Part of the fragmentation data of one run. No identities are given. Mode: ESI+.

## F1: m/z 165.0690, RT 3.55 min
<5%: 94.9537 / 95.1045 / 123.1437 / 125.0082 / 147.0406
5-25%: 101.0480 / 103.0610 / 105.0481 / 120.0642 / 120.0899 / 121.0749 / 123.0136 / 123.0803 / 123.8437 / 139.1352 / 147.0559 / 150.9709 / 151.0351
>25%: 95.0590 / 96.0609 / 119.0596 / 123.0534

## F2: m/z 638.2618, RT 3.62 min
5-25%: 127.0497 / 172.9900 / 204.0798 / 221.1331 / 225.0967 / 226.0898 / 229.0951 / 314.0630 / 352.1782 / 389.2153 / 397.1768 / 415.1785 / 430.1874 / 433.1935 / 476.1867 / 532.2709 / 550.2855 / 551.2653 / 576.2572 / 578.2418 / 592.2520 / 595.2828 / 612.0897
>25%: 182.1084 / 388.2077 / 432.1955 / 594.2659 / 638.2615

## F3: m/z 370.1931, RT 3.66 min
<5%: 123.0574 / 143.0981 / 147.0913 / 171.0928 / 184.1037
5-25%: 107.0760 / 127.0976 / 129.0806 / 131.0687 / 137.0876 / 147.0579 / 165.0699 / 166.0729 / 172.0748 / 182.0981 / 189.1041
>25%: 130.0609 / 136.0887

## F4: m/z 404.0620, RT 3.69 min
<5%: 98.9932 / 113.0296 / 162.0975 / 163.0868 / 167.0983 / 177.1180 / 178.1434 / 194.1412 / 213.1017 / 307.8969 / 317.1805 / 361.3064 / 371.1777
5-25%: 95.0313 / 102.0645 / 102.0995 / 131.0915 / 134.1079 / 153.0550 / 155.0256 / 162.0768 / 162.1407 / 177.0060 / 187.1236 / 198.1059 / 306.0730 / 307.0786
>25%: 112.0601

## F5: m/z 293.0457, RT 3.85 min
5-25%: 95.0736 / 96.0655 / 97.0332 / 98.9940 / 110.9820 / 115.0976 / 121.0842 / 128.9769 / 138.9764 / 140.0864 / 141.0762 / 143.0567 / 147.0070 / 154.1191 / 156.0872 / 165.0178 / 171.0537 / 177.0021 / 194.0249 / 204.0070 / 225.1256 / 230.1065 / 271.1393 / 290.9834
>25%: 156.9965 / 175.0100 / 193.0187 / 211.0311

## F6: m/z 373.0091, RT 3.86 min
5-25%: 128.1194 / 137.0815 / 142.1210 / 147.0105 / 150.0378 / 154.9475 / 157.9873 / 171.9912 / 175.0062 / 183.1285 / 186.0314 / 190.9735 / 192.1564 / 194.0246 / 207.9700 / 211.0712 / 226.1633 / 228.1028 / 238.1401 / 239.1332 / 259.9496 / 272.9854 / 290.9923 / 292.9991 / 294.0493
>25%: 156.9945 / 193.0189 / 211.0322

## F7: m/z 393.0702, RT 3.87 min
<5%: 194.0200
5-25%: 275.0329 / 293.0462
>25%: 156.9938 / 175.0057 / 193.0179 / 211.0308

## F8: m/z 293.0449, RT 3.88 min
<5%: 98.0723 / 110.9820 / 138.9844 / 149.9947 / 154.9399 / 167.0430 / 174.1260 / 275.0441
5-25%: 147.0095 / 165.0197 / 176.0119
>25%: 156.9949 / 175.0054 / 193.0206 / 211.0335

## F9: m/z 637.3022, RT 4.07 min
<5%: 145.0646 / 165.0763 / 248.1090 / 278.0937 / 433.2517
5-25%: 130.1015 / 216.0699 / 262.1436 / 276.1050 / 294.1078 / 386.2174 / 415.1794 / 432.1959 / 433.2029 / 456.1897 / 476.1937 / 594.3042
>25%: 302.1504 / 431.2393 / 432.2493 / 593.3094

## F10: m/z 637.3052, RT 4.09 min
<5%: 303.1551 / 433.2482
5-25%: 130.0979 / 294.1132 / 386.2139 / 432.2423 / 594.3141 / 595.3063
>25%: 302.1507 / 431.2411 / 593.3138

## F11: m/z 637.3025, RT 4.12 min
<5%: 303.1530
5-25%: 130.0974 / 386.2141 / 432.2436 / 594.3112
>25%: 302.1505 / 431.2413 / 593.3078

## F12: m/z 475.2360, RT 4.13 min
<5%: 134.0695 / 188.0821 / 220.0960 / 244.1206
5-25%: 102.0662 / 112.0603 / 127.0554 / 130.0967 / 133.0713 / 142.0976 / 150.0723 / 181.0901 / 188.1231 / 215.1272 / 218.0943 / 223.1420 / 224.1152 / 230.1026 / 248.1180 / 284.1367 / 386.2165 / 433.2469 / 472.2648
>25%: 187.1215 / 227.0879 / 302.1508 / 431.2387 / 432.2421

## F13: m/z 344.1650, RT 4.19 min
5-25%: 96.0152 / 102.1306 / 107.0584 / 109.0435 / 115.0520 / 116.0297 / 119.0601 / 120.0661 / 126.0628 / 130.0618 / 136.0856 / 147.0608 / 148.0915 / 154.0790 / 160.0589 / 165.0708 / 169.0693 / 182.0933 / 187.1212 / 190.0985 / 225.0765 / 245.0975 / 309.8695 / 310.1469 / 327.1504
>25%: 113.0449 / 280.1450 / 308.1452

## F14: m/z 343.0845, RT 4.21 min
<5%: 100.0820 / 107.0625 / 125.1346 / 135.1279 / 166.0708 / 173.0966 / 226.1093 / 327.1711
5-25%: 114.0453 / 119.0631 / 123.0546 / 133.1092 / 136.0850 / 144.0787 / 147.0594 / 148.0863 / 161.0826 / 165.0671 / 169.0778 / 178.1034 / 182.0939 / 194.1017 / 214.0937 / 262.1427 / 280.1427 / 308.1398 / 326.1541
>25%: 113.0441

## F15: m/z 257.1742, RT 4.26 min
<5%: 99.0491 / 100.1049 / 184.0806 / 211.0960 / 222.9294
5-25%: 98.9924 / 100.0832 / 103.9726 / 128.1580 / 129.0862 / 142.0985 / 149.0846 / 157.0882 / 167.0951 / 176.9779 / 186.1114 / 190.9782 / 195.0915 / 211.1634 / 212.1628 / 213.1053
>25%: 128.0820

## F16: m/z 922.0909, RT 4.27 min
<5%: 234.9391 / 240.9490 / 249.9532 / 280.9871 / 332.8820 / 332.9182 / 371.6808 / 372.2151 / 411.7125 / 416.8919 / 435.1776 / 436.8768 / 446.0883 / 448.9078 / 453.0722 / 525.9555 / 528.8335 / 528.8697 / 530.9252 / 531.9077 / 534.7625 / 579.2284 / 581.7527 / 651.3904
5-25%: 196.9826 / 350.9338 / 430.8975
>25%: 922.0966

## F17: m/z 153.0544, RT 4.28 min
5-25%: 99.0297 / 108.0281 / 111.0444 / 128.0600 / 137.0288 / 153.0532
>25%: 110.0450 / 136.0269

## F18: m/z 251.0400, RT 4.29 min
<5%: 128.0576
5-25%: 136.0268 / 154.0423 / 155.0430
>25%: 110.0460 / 153.0546

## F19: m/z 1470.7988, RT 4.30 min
<5%: 98.9863 / 414.9501
5-25%: 153.0578 / 492.9339 / 784.8997 / 882.8884 / 980.8904 / 1078.8595
>25%: 196.9801 / 294.9645 / 392.9524 / 490.9348 / 588.9210 / 686.9004

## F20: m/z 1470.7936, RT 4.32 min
<5%: 251.0492 / 394.9445 / 490.8642 / 492.9543
5-25%: 98.9951 / 296.9676 / 784.8907 / 882.8660 / 980.8476 / 1078.8389 / 1176.8339
>25%: 196.9782 / 294.9634 / 392.9489 / 490.9368 / 588.9247 / 686.9077

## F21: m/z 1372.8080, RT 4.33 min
<5%: 251.0460 / 708.8776
5-25%: 98.9955 / 784.8882 / 1078.8375
>25%: 196.9797 / 294.9648 / 392.9514 / 490.9366 / 588.9185 / 686.9105

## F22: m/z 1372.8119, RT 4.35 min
<5%: 491.9321 / 829.1647
5-25%: 197.0137 / 492.9438 / 686.9037 / 784.8860 / 882.8950 / 980.8673
>25%: 196.9787 / 294.9657 / 392.9518 / 490.9353 / 588.9259

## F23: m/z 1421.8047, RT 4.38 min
<5%: 394.9598 / 539.0577 / 773.9585
5-25%: 98.9934 / 251.0408 / 296.9746 / 349.0298 / 441.0822 / 688.9146 / 882.8895 / 884.9030 / 980.8577 / 1078.8309
>25%: 196.9783 / 294.9632 / 392.9495 / 490.9412 / 588.9208 / 686.9062 / 784.8892

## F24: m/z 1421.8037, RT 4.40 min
<5%: 490.8755 / 536.8779 / 642.9906 / 668.9976 / 980.9096
5-25%: 98.9894 / 296.9717 / 349.0375 / 394.9547 / 784.8884 / 882.8775 / 980.8597
>25%: 196.9783 / 294.9653 / 392.9493 / 490.9377 / 588.9289 / 686.9072

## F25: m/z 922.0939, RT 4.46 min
<5%: 136.9539 / 164.0779 / 267.0421 / 271.0424 / 331.2214 / 333.6938 / 352.9085 / 365.8760 / 368.9403 / 436.8938 / 483.7651 / 715.3373 / 792.0626
5-25%: 234.9361 / 332.9027 / 350.9299 / 448.9050 / 528.8836
>25%: 430.8980 / 922.0938

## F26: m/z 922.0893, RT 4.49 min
<5%: 136.9564 / 196.9733 / 234.9210 / 234.9404 / 350.8897 / 368.9370 / 426.0511 / 448.9245 / 514.8705 / 791.1130 / 839.4415
5-25%: 332.9171 / 350.9242 / 528.8870
>25%: 430.9011 / 922.0881

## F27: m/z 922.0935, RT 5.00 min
<5%: 258.1306 / 270.9550 / 286.0910 / 316.0695 / 338.9353 / 355.0601 / 389.1686 / 404.0599 / 429.9760 / 431.2335 / 453.2359 / 516.8325 / 528.3209 / 529.9788 / 543.8686 / 579.7651 / 778.3821 / 791.9193
5-25%: 350.9255 / 430.8979 / 566.6267
>25%: 922.0940

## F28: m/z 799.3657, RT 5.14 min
<5%: 205.1292 / 257.9527 / 284.1454 / 314.2081 / 315.1035 / 531.7038 / 593.5936 / 595.3151 / 638.4911 / 756.4368
5-25%: 302.1522 / 594.3125 / 757.3770 / 779.3389
>25%: 431.2392 / 432.2519 / 593.3080 / 755.3806 / 756.3745

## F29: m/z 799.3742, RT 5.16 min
<5%: 98.9943 / 160.0915 / 167.1017 / 189.0811 / 433.2348 / 503.1162 / 559.1926 / 607.2600 / 769.9343
5-25%: 130.0952 / 145.0678 / 224.1137 / 273.1341 / 274.1436 / 302.1554 / 303.1526 / 326.1596 / 377.6794 / 568.2787 / 756.3687 / 757.3765 / 757.4142
>25%: 431.2407 / 432.2352 / 593.3087 / 594.3091 / 755.3737

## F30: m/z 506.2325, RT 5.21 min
<5%: 137.0928 / 138.0700 / 161.0856 / 195.1002 / 442.2057
5-25%: 123.0572 / 136.0875 / 147.0535 / 148.0849 / 165.0676 / 166.0636 / 182.0969 / 194.0990 / 202.0878 / 260.1180 / 262.1344 / 309.1463 / 327.1582 / 488.2281
>25%: 280.1437 / 308.1409 / 326.1533

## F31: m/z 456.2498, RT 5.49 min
5-25%: 97.0400 / 132.1115 / 142.9586 / 144.1135 / 146.0662 / 155.0902 / 194.1384 / 210.1306 / 211.1329 / 212.1508 / 213.1552 / 228.9938 / 230.0921 / 235.0471 / 248.1760 / 265.0246 / 277.1697 / 286.1615 / 302.1188 / 338.0212 / 374.2328 / 392.2574 / 405.7431 / 438.2342 / 439.2916
>25%: 230.1575 / 258.1572 / 276.1679

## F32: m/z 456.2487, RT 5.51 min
<5%: 128.1157 / 161.0753 / 190.0619 / 197.1590 / 227.1304 / 265.0152 / 265.0379 / 276.1100 / 359.0496 / 420.2541 / 438.2423
5-25%: 127.0493 / 146.1065 / 164.1213 / 188.0910 / 210.1316 / 210.9890 / 212.1469 / 228.9961 / 247.0081 / 248.1699 / 259.1613 / 277.1742 / 392.2322
>25%: 230.1604 / 258.1547 / 276.1703

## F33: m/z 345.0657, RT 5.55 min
<5%: 105.0426 / 148.0838 / 210.9632 / 245.1579 / 254.8995 / 283.0031 / 308.9506
5-25%: 112.0961 / 114.0670 / 117.0058 / 173.0357 / 173.1141 / 175.9172 / 175.9893 / 191.9942 / 207.1355 / 215.0147 / 247.0079
>25%: 98.9944

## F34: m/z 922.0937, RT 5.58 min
5-25%: 98.9910 / 173.0407 / 194.1358 / 220.9389 / 225.0337 / 243.0497 / 261.0758 / 276.1793 / 317.0304 / 383.0116 / 405.1051 / 428.7444 / 433.1001 / 460.2275 / 471.1469 / 487.0488 / 529.1395 / 548.1372 / 575.4383 / 581.9420 / 595.8637 / 600.0406 / 609.9194 / 614.0461 / 622.9610 / 790.0798 / 906.1719
>25%: 922.0966

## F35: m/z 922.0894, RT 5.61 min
<5%: 274.1234 / 327.1602 / 488.9954 / 554.2859 / 622.3727 / 623.1830 / 799.0065
5-25%: 127.0497 / 154.0873 / 159.0890 / 197.1027 / 225.0407 / 233.0981 / 243.0545 / 281.0887 / 314.9204 / 317.9878 / 359.0569 / 383.0160 / 405.1118 / 462.2062 / 477.8868 / 567.1890 / 575.0984 / 662.3371 / 678.0336 / 868.1722
>25%: 922.0953

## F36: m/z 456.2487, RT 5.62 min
<5%: 231.1660 / 286.1663
5-25%: 97.0369 / 127.0494 / 136.9428 / 210.1287 / 212.1486 / 240.1481 / 247.0154 / 248.1695 / 259.1632 / 277.1749 / 392.2283 / 438.2329
>25%: 230.1591 / 258.1571 / 276.1690

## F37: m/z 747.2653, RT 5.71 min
<5%: 173.0256
5-25%: 98.9965 / 145.0630 / 207.0255 / 226.0389 / 244.0489 / 261.0578 / 405.1140
>25%: 127.0501 / 225.0352 / 243.0481

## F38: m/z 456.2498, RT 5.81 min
5-25%: 127.0508 / 132.1128 / 144.1160 / 164.1242 / 210.1298 / 212.1473 / 248.1706 / 259.1617 / 277.1724 / 392.2330 / 438.2381 / 439.2433
>25%: 230.1596 / 258.1568 / 276.1679

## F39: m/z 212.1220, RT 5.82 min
<5%: 126.0549 / 163.0760 / 167.1292 / 168.0599 / 201.9477
5-25%: 126.0882 / 127.0915 / 153.0753 / 196.0913
>25%: 125.0824 / 195.0947

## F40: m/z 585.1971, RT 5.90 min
<5%: 129.1095 / 176.1087 / 195.0390 / 208.0794 / 227.0366 / 244.9619 / 332.0065 / 368.2155 / 472.1190
5-25%: 98.9947 / 109.0375 / 128.0531 / 168.0246 / 201.9978 / 203.9916 / 207.0224 / 226.0445 / 243.0524 / 278.1333 / 316.6565 / 333.0242 / 338.1999 / 412.4006 / 476.0416 / 494.0458
>25%: 127.0505 / 225.0353 / 558.0677

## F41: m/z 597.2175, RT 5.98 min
<5%: 233.0975 / 251.1629 / 269.0052 / 271.0309 / 373.0732 / 403.1088 / 425.1569 / 505.9337 / 554.2857 / 558.0601
5-25%: 98.9958 / 110.0806 / 125.0341 / 169.1060 / 182.9394 / 240.1450 / 253.0274 / 307.6819 / 352.1905 / 367.0361 / 486.0351 / 494.2067 / 498.2510 / 536.2102 / 558.2544
>25%: 347.1233 / 493.1996 / 535.2104

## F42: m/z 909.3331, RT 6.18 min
5-25%: 98.9908 / 171.0241 / 175.1117 / 207.0223 / 226.0355 / 226.0882 / 325.1537 / 357.9307 / 406.1241 / 420.2291 / 445.1211 / 456.2382 / 496.0669 / 526.3024 / 540.6695 / 567.1886 / 599.6006 / 675.1769 / 694.2100 / 710.2757 / 734.8731
>25%: 127.0499 / 225.0381 / 243.0497 / 405.1171

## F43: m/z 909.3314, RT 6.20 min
<5%: 98.9938 / 128.0589 / 207.0230 / 213.1101 / 243.0113 / 272.1216 / 358.2223 / 407.1272 / 452.0751 / 569.1870 / 708.2717
5-25%: 141.0063 / 226.0352 / 231.0529 / 244.0533 / 261.0609 / 276.1784 / 406.1117 / 567.1852 / 568.1901
>25%: 127.0497 / 225.0392 / 243.0463 / 405.1179

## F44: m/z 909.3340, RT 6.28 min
5-25%: 109.0398 / 207.0260 / 226.0350 / 244.0488 / 406.1252 / 567.1907
>25%: 127.0504 / 225.0363 / 243.0481 / 405.1183

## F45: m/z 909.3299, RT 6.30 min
<5%: 183.0194 / 729.2501
5-25%: 207.0250 / 226.0396 / 244.0572 / 406.1158 / 407.1122 / 567.1825
>25%: 127.0498 / 225.0360 / 243.0485 / 405.1145

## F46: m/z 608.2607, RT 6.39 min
5-25%: 127.0514 / 135.0408 / 179.0652 / 195.0864 / 198.9577 / 214.0910 / 224.0979 / 243.0989 / 248.1111 / 255.0367 / 260.1066 / 262.9120 / 264.1402 / 278.1196 / 288.0543 / 315.1454 / 326.1365 / 458.1996 / 479.9262 / 497.6841 / 506.3052 / 567.0857
>25%: 152.0692 / 176.0723 / 194.0859 / 296.1259 / 314.1346 / 476.2043

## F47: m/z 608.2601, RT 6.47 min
<5%: 121.0493 / 146.0691 / 178.0745 / 249.1119 / 260.1046 / 314.8914 / 316.1631 / 357.1615
5-25%: 153.0739 / 164.0730 / 194.0487 / 195.0905 / 218.0899 / 224.9115 / 230.0845 / 278.1126 / 279.1181 / 315.1404 / 326.1324 / 376.8787 / 458.1833 / 477.2098
>25%: 152.0696 / 176.0719 / 194.0841 / 296.1277 / 314.1372 / 476.2080

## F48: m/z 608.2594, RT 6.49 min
<5%: 458.1966 / 477.2137
5-25%: 127.0507 / 153.0681 / 163.0763 / 176.0721 / 218.0855 / 260.1003 / 278.1150 / 279.1117 / 297.1254 / 315.1388
>25%: 152.0703 / 194.0825 / 296.1282 / 314.1399 / 476.2057

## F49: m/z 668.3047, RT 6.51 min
5-25%: 97.0351 / 127.0515 / 138.0665 / 148.0883 / 165.0657 / 178.1079 / 182.1001 / 187.0890 / 196.0708 / 210.9479 / 213.9684 / 251.0681 / 262.1293 / 264.0584 / 280.1443 / 298.1579 / 309.1452 / 312.0743 / 323.1573 / 327.1538 / 328.1594 / 412.7166 / 488.2238 / 489.2356 / 630.3021
>25%: 308.1350 / 326.1528 / 622.0778

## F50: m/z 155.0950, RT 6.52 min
<5%: 98.0905 / 99.0996 / 109.0865 / 110.0666 / 112.0844 / 125.0817 / 125.9679 / 138.0638
5-25%: 114.0520 / 115.0963
>25%: 127.0962 / 155.0950

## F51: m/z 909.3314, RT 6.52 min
<5%: 109.0365 / 261.0620 / 568.1802
5-25%: 98.9948 / 155.0929 / 207.0250 / 226.0395 / 244.0519 / 406.1186 / 567.1802
>25%: 127.0493 / 225.0357 / 243.0477 / 405.1155

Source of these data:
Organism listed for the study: Colostethus panamansis
Mass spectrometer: maXis
Medium: R2A broth
Setting: ventral skin
Extract: ethyl acetate
Dataset: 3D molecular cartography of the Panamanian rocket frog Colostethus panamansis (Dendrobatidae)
